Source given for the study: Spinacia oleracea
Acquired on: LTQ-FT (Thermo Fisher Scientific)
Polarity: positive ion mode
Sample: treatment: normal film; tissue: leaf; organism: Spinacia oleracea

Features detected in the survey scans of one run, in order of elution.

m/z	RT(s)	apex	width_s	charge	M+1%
1023.461	1613	1.1e4	9	-	-
502.600	1618	1.2e4	17	-	-
551.854	1618	1.0e4	45	-	-
1119.525	1618	9.5e3	13	1	67
425.267	1620	1.2e4	24	-	-
460.712	1620	1.1e4	24	-	-
266.233	1620	9.3e3	11	-	-
609.146	1622	3.0e4	9	-	-
574.280	1622	9.8e3	9	-	-
653.136	1624	2.6e4	9	-	-
691.058	1624	1.9e4	20	-	-
1382.070	1624	1.4e4	52	-	-
350.117	1626	2.6e4	24	-	-
308.001	1626	1.2e4	25	-	-
1283.587	1626	9.2e3	13	-	-
1133.543	1628	1.9e4	9	1	59
1189.850	1628	1.6e4	6	-	-
502.586	1628	1.5e4	24	-	-
394.889	1628	1.3e4	30	-	-
1189.708	1628	1.1e4	9	-	-
807.346	1630	3.1e4	9	1	35
236.184	1630	2.6e4	17	-	-
614.265	1630	2.0e4	17	-	-
789.763	1630	1.5e4	7	-	-
823.341	1630	1.3e4	7	-	-
921.456	1630	9.1e3	13	-	-
1189.424	1630	8.6e3	7	-	-
350.117	1631	2.9e4	25	-	-
691.027	1631	1.8e4	7	-	-
1365.600	1631	1.2e4	11	1	60
1232.021	1631	8.9e3	7	-	-
394.879	1631	8.5e3	9	-	-
552.836	1633	1.3e4	9	-	-
614.287	1635	2.3e4	12	-	-
691.070	1635	2.3e4	12	-	-
552.863	1635	2.0e4	11	-	-
425.278	1635	1.4e4	10	-	-
921.416	1635	1.3e4	21	-	-
381.036	1635	1.1e4	54	-	-
616.291	1637	2.0e4	12	-	-
958.473	1637	1.7e4	14	-	-
1107.525	1637	1.2e4	10	-	-
1385.142	1637	1.2e4	8	-	-
266.233	1637	1.2e4	19	-	-
378.030	1637	8.5e3	19	-	-
661.360	1639	1.6e4	10	-	-
1301.596	1639	1.4e4	8	2	143
828.440	1639	9.6e3	10	-	-
1003.920	1639	9.6e3	8	3	158
649.396	1639	9.6e3	21	-	-
1221.556	1639	8.8e3	8	-	-
614.295	1641	2.3e4	12	-	-
502.608	1641	1.4e4	12	-	-
460.726	1641	1.1e4	18	-	-
813.417	1645	2.1e4	16	-	-
1123.682	1645	2.0e4	17	-	-
789.811	1645	1.8e4	12	-	-
469.354	1645	1.5e4	13	1	34
932.063	1645	1.1e4	25	-	-
614.306	1647	2.3e4	8	-	-
552.877	1647	1.6e4	10	-	-
1109.290	1647	1.5e4	8	-	-
789.825	1647	1.5e4	20	-	-
1109.152	1647	1.2e4	11	-	-
425.293	1647	1.2e4	18	-	-
816.060	1647	1.1e4	17	-	-
610.213	1647	1.1e4	95	-	-
552.889	1647	9.9e3	6	-	-
1236.076	1649	1.6e4	6	-	-
507.114	1649	1.4e4	8	-	-
1108.720	1649	1.4e4	8	-	-
394.914	1649	1.4e4	14	-	-
460.733	1649	1.2e4	23	-	-
1088.413	1649	1.2e4	14	-	-
815.935	1649	1.1e4	6	-	-
1108.577	1649	8.5e3	8	-	-
932.210	1651	2.8e4	17	1	54
266.233	1651	9.9e3	24	-	-
249.206	1651	9.5e3	30	-	-
933.069	1653	2.7e4	15	-	-
1087.409	1653	1.8e4	15	3	155
691.066	1655	2.2e4	10	-	-
502.597	1655	1.7e4	22	-	-
425.276	1655	1.5e4	22	-	-
460.717	1655	1.5e4	14	-	-
825.393	1655	1.4e4	15	1	64
309.998	1655	1.3e4	25	-	-
614.292	1656	2.8e4	10	-	-
1070.960	1656	1.8e4	18	-	-
425.283	1656	1.5e4	28	-	-
394.903	1656	1.4e4	42	-	-
368.581	1656	1.3e4	7	-	-
1071.461	1656	9.0e3	20	-	-
394.908	1658	2.1e4	13	-	-
614.313	1658	1.9e4	8	-	-
460.721	1658	9.3e3	17	-	-
349.550	1658	8.9e3	12	-	-
520.588	1660	2.6e4	12	1	18
502.610	1660	2.2e4	10	-	-
345.061	1660	2.0e4	12	-	-
425.286	1660	2.0e4	13	-	-
261.048	1660	1.8e4	13	-	-
173.699	1660	1.3e4	12	-	-
173.697	1660	1.3e4	13	-	-
350.117	1661	2.3e4	10	-	-
552.846	1661	2.1e4	10	-	-
347.072	1661	9.8e3	12	-	-
502.583	1663	2.5e4	5	-	-
394.889	1663	2.3e4	12	-	-
460.702	1663	2.2e4	5	-	-
425.264	1663	2.1e4	7	-	-
368.566	1663	1.2e4	12	-	-
394.876	1663	9.3e3	13	-	-
1129.371	1664	3.2e4	18	1	60
614.269	1664	2.4e4	22	-	-
309.998	1664	1.4e4	15	-	-
308.001	1664	1.4e4	30	-	-
1070.460	1664	1.4e4	17	-	-
839.372	1664	8.8e3	34	-	-
378.030	1664	8.5e3	34	-	-
691.058	1666	2.9e4	31	-	-
921.409	1666	1.6e4	8	-	-
381.036	1666	9.5e3	26	-	-
1233.558	1668	1.8e4	9	1	50
463.218	1670	9.4e3	7	-	-
614.252	1671	2.2e4	12	-	-
552.829	1671	1.9e4	12	-	-
394.883	1671	1.3e4	16	-	-
425.257	1671	1.3e4	13	-	-
502.574	1671	1.2e4	13	-	-
1105.630	1671	1.2e4	11	-	-
460.695	1671	1.2e4	18	-	-
812.417	1673	2.6e4	13	-	-
610.212	1673	9.7e3	14	-	-
350.117	1675	3.1e4	30	1	23
957.471	1675	2.6e4	9	1	63
503.338	1675	2.2e4	9	-	-
1236.076	1675	2.0e4	7	-	-
1089.515	1675	2.0e4	9	-	-
825.428	1675	1.8e4	7	-	-
460.701	1675	1.2e4	11	-	-
617.784	1675	1.1e4	7	-	-
368.560	1675	9.9e3	14	-	-
614.274	1679	2.0e4	21	-	-
789.774	1679	1.7e4	16	-	-
309.998	1679	1.6e4	9	-	-
308.001	1679	1.5e4	9	-	-
1105.669	1679	1.2e4	34	-	-
523.109	1679	8.6e3	35	-	-
932.640	1680	1.0e4	16	-	-
998.257	1682	2.6e4	9	3	168
921.378	1684	1.1e4	10	-	-
600.296	1686	3.1e4	12	-	-
552.848	1686	1.7e4	17	-	-
861.510	1687	2.7e4	10	1	49
236.184	1687	2.7e4	15	-	-
1120.557	1687	2.6e4	8	1	47
825.429	1687	2.3e4	8	1	47
308.001	1687	1.4e4	10	-	-
840.371	1687	1.4e4	10	-	-
1105.634	1687	1.0e4	10	-	-
971.487	1689	1.5e4	8	1	46
309.998	1689	1.1e4	14	-	-
502.608	1691	9.6e3	12	-	-
691.092	1691	8.8e3	14	-	-
691.072	1692	2.0e4	12	-	-
614.284	1692	1.8e4	17	-	-
552.860	1692	1.6e4	12	-	-
368.578	1692	8.8e3	7	-	-
789.800	1694	1.5e4	10	-	-
502.600	1694	1.2e4	15	-	-
1105.703	1694	1.2e4	10	-	-
921.426	1694	1.1e4	12	-	-
394.906	1696	1.2e4	9	-	-
350.117	1697	2.8e4	36	-	-
1139.656	1697	1.6e4	32	1	69
309.998	1697	1.1e4	18	-	-
1307.595	1697	1.0e4	7	1	53
691.055	1699	2.1e4	15	-	-
552.851	1699	1.7e4	13	-	-
541.282	1699	1.6e4	29	-	-
502.590	1699	1.3e4	21	-	-
308.001	1699	1.2e4	8	-	-
614.273	1701	1.9e4	15	-	-
551.353	1701	1.5e4	32	-	-
540.941	1703	8.9e3	7	-	-
236.184	1704	2.3e4	21	-	-
394.881	1704	1.1e4	6	-	-
1382.064	1706	1.4e4	20	-	-
1105.635	1707	1.1e4	11	-	-
252.549	1709	2.0e4	6	-	-
502.580	1709	1.4e4	24	-	-
610.213	1709	1.1e4	53	-	-
168.369	1709	1.1e4	6	-	-
1113.375	1710	2.0e4	8	1	46
614.282	1712	2.4e4	8	-	-
552.851	1712	2.0e4	15	-	-
178.372	1712	1.6e4	8	3	52
394.896	1712	1.5e4	15	-	-
249.206	1712	9.5e3	18	-	-
374.160	1712	8.9e3	6	-	-
691.041	1713	2.5e4	18	-	-
614.262	1713	2.4e4	16	-	-
789.757	1713	1.8e4	14	-	-
921.379	1713	1.4e4	19	-	-
394.886	1713	1.4e4	12	-	-
425.261	1713	1.3e4	12	-	-
460.700	1713	1.3e4	16	-	-
378.030	1713	8.5e3	40	-	-
1069.159	1715	2.9e4	8	1	52
1077.468	1715	2.1e4	10	-	-
552.837	1715	1.9e4	21	-	-
359.077	1715	1.1e4	10	-	-
368.571	1715	9.1e3	18	-	-
368.561	1715	8.5e3	19	-	-
267.558	1717	2.5e4	10	-	-
534.603	1717	1.7e4	8	-	-
535.079	1717	1.2e4	8	-	-
268.056	1717	1.2e4	10	-	-
1077.970	1717	1.1e4	13	-	-
691.072	1718	2.3e4	10	-	-
614.290	1718	2.0e4	15	-	-
552.862	1718	1.7e4	8	-	-
1055.197	1718	1.1e4	16	1	69
460.719	1718	1.1e4	12	-	-
847.142	1718	8.7e3	13	-	-
823.377	1720	2.2e4	22	1	48
614.307	1720	1.8e4	8	-	-
691.084	1720	1.5e4	10	-	-
789.812	1720	1.5e4	5	-	-
810.450	1720	1.5e4	10	-	-
1105.724	1720	1.3e4	5	-	-
394.916	1720	9.3e3	7	-	-
308.001	1722	1.4e4	24	-	-
425.267	1725	1.4e4	34	-	-
368.565	1725	9.7e3	31	-	-
552.841	1727	1.8e4	11	-	-
460.706	1727	1.2e4	38	-	-
789.760	1730	2.2e4	7	-	-
425.260	1730	9.6e3	8	-	-
691.059	1733	2.0e4	15	-	-
614.277	1733	1.9e4	18	-	-
552.850	1733	1.8e4	17	-	-
502.593	1733	1.3e4	10	-	-
1009.244	1733	8.7e3	7	3	132
789.782	1735	1.7e4	12	-	-
425.275	1735	1.4e4	13	-	-
394.899	1735	1.3e4	7	-	-
368.571	1735	9.5e3	28	-	-
249.206	1735	8.6e3	32	-	-
344.150	1737	1.4e4	8	-	-
963.907	1737	1.3e4	10	-	-
963.705	1737	1.0e4	7	-	-
1204.379	1737	9.9e3	10	2	117
1204.632	1738	1.4e4	10	2	91
693.109	1738	1.2e4	19	-	-
350.117	1740	2.9e4	55	-	-
691.097	1740	1.7e4	12	-	-
552.883	1740	1.3e4	10	-	-
1211.436	1740	1.3e4	11	2	108
502.620	1740	9.8e3	10	-	-
921.454	1740	9.6e3	9	-	-
215.842	1740	8.7e3	26	-	-
614.288	1742	2.1e4	12	-	-
815.957	1742	1.4e4	16	-	-
970.352	1742	1.4e4	19	-	-
921.421	1742	1.3e4	12	-	-
460.722	1742	1.3e4	57	-	-
808.961	1742	1.2e4	21	-	-
425.282	1742	1.2e4	14	-	-
368.579	1742	8.6e3	16	-	-
1277.584	1744	2.4e4	7	1	63
1426.655	1744	2.3e4	9	1	71
691.067	1744	2.3e4	14	-	-
1042.895	1744	2.2e4	9	-	-
692.966	1744	2.0e4	12	-	-
541.282	1744	2.0e4	57	-	-
692.824	1744	1.6e4	14	-	-
816.123	1744	1.4e4	16	-	-
502.598	1744	1.4e4	18	-	-
1042.729	1744	1.4e4	9	3	111
921.406	1744	1.3e4	17	-	-
812.420	1744	1.1e4	44	-	-
810.792	1744	1.1e4	21	-	-
269.801	1744	1.0e4	28	-	-
810.628	1744	9.8e3	18	3	89
808.264	1744	8.7e3	14	-	-
539.599	1744	8.7e3	33	-	-
789.786	1746	1.9e4	9	-	-
552.856	1746	1.8e4	21	-	-
692.537	1746	1.8e4	21	-	-
1043.229	1746	1.8e4	9	-	-
394.901	1746	1.3e4	16	-	-
460.713	1746	1.3e4	44	-	-
807.762	1746	1.0e4	14	3	132
692.680	1747	2.8e4	20	-	-
308.001	1747	1.6e4	40	-	-
403.978	1747	1.2e4	12	-	-
359.733	1747	1.0e4	26	-	-
215.840	1747	8.8e3	34	-	-
541.616	1747	8.5e3	23	-	-
723.838	1749	2.1e4	21	-	-
691.050	1749	1.9e4	14	-	-
359.737	1749	8.8e3	35	-	-
552.867	1751	2.0e4	23	-	-
789.815	1751	1.9e4	21	-	-
394.911	1751	1.5e4	21	-	-
502.613	1751	1.5e4	18	-	-
309.998	1751	1.5e4	24	-	-
921.433	1751	1.4e4	16	-	-
425.284	1751	1.4e4	38	-	-
1012.569	1751	1.4e4	21	-	-
460.728	1751	1.3e4	57	-	-
1211.688	1751	1.2e4	18	-	-
368.582	1751	1.0e4	18	-	-
852.476	1751	8.6e3	21	-	-
852.306	1753	1.3e4	23	-	-
1265.964	1753	1.1e4	16	2	83
692.968	1753	1.0e4	16	-	-
1013.574	1754	2.8e4	18	-	-
614.296	1754	2.3e4	21	-	-
723.981	1754	1.9e4	11	-	-
723.694	1754	1.5e4	20	-	-
724.124	1754	1.2e4	21	-	-
846.976	1754	1.0e4	14	-	-
724.268	1754	9.8e3	14	-	-
844.279	1754	8.9e3	18	2	60
691.080	1756	2.3e4	16	-	-
309.998	1756	1.4e4	13	-	-
1266.214	1756	1.0e4	18	-	-
614.315	1758	2.0e4	7	-	-
552.885	1758	1.7e4	7	-	-
502.622	1758	1.3e4	18	-	-
394.921	1758	1.2e4	7	-	-
425.300	1758	1.1e4	7	-	-
460.741	1758	1.1e4	5	-	-
843.977	1760	2.3e4	13	-	-
1277.582	1760	2.0e4	9	1	55
236.184	1761	2.5e4	37	-	-
304.640	1763	1.1e4	113	-	-
425.272	1763	8.8e3	11	-	-
691.048	1765	1.7e4	5	-	-
614.269	1765	1.6e4	13	-	-
552.845	1765	1.4e4	9	-	-
381.036	1765	1.4e4	101	-	-
502.587	1765	1.2e4	11	-	-
394.896	1765	8.6e3	11	-	-
691.065	1767	1.9e4	18	-	-
614.282	1767	1.7e4	9	-	-
502.596	1767	1.1e4	9	-	-
921.408	1767	1.0e4	16	-	-
541.615	1767	9.0e3	20	-	-
610.270	1769	9.6e3	53	-	-
921.437	1771	1.2e4	30	-	-
1105.721	1771	1.2e4	13	-	-
425.288	1771	9.0e3	34	-	-
839.408	1772	3.0e4	9	1	44
691.086	1772	1.7e4	52	-	-
552.873	1772	1.4e4	30	-	-
541.282	1774	2.2e4	34	-	-
1134.334	1774	8.8e3	7	-	-
607.131	1776	2.7e4	9	1	30
309.998	1781	1.2e4	16	-	-
304.640	1785	1.0e4	44	-	-
308.001	1787	1.4e4	36	-	-
612.209	1787	9.1e3	248	-	-
502.605	1788	1.2e4	45	-	-
347.077	1792	8.8e3	9	-	-
524.263	1794	1.1e4	9	-	-
394.914	1794	1.1e4	18	-	-
460.732	1794	9.4e3	14	-	-
309.998	1797	1.4e4	31	-	-
425.275	1797	1.1e4	32	-	-
552.857	1799	1.4e4	11	-	-
502.598	1799	1.1e4	16	-	-
394.900	1799	1.0e4	11	-	-
460.716	1799	9.6e3	34	-	-
1105.671	1802	1.1e4	16	-	-
551.854	1804	1.2e4	35	-	-
1044.565	1804	1.1e4	16	-	-
1045.569	1806	2.6e4	14	-	-
1044.764	1806	2.3e4	18	1	83
249.206	1806	8.8e3	18	-	-
552.851	1808	1.8e4	12	-	-
789.778	1808	1.6e4	21	-	-
921.403	1808	1.2e4	20	-	-
460.710	1808	1.2e4	13	-	-
521.093	1808	9.2e3	66	-	-
381.036	1810	1.1e4	26	-	-
809.397	1811	1.0e4	23	-	-
614.306	1813	1.5e4	23	-	-
552.877	1813	1.3e4	21	-	-
502.616	1813	1.2e4	10	-	-
1382.143	1813	1.2e4	14	-	-
1105.732	1813	1.1e4	10	-	-
394.915	1813	1.0e4	21	-	-
460.733	1813	9.7e3	19	-	-
974.532	1813	9.5e3	8	2	89
394.922	1813	8.7e3	14	-	-
699.136	1815	2.1e4	8	1	31
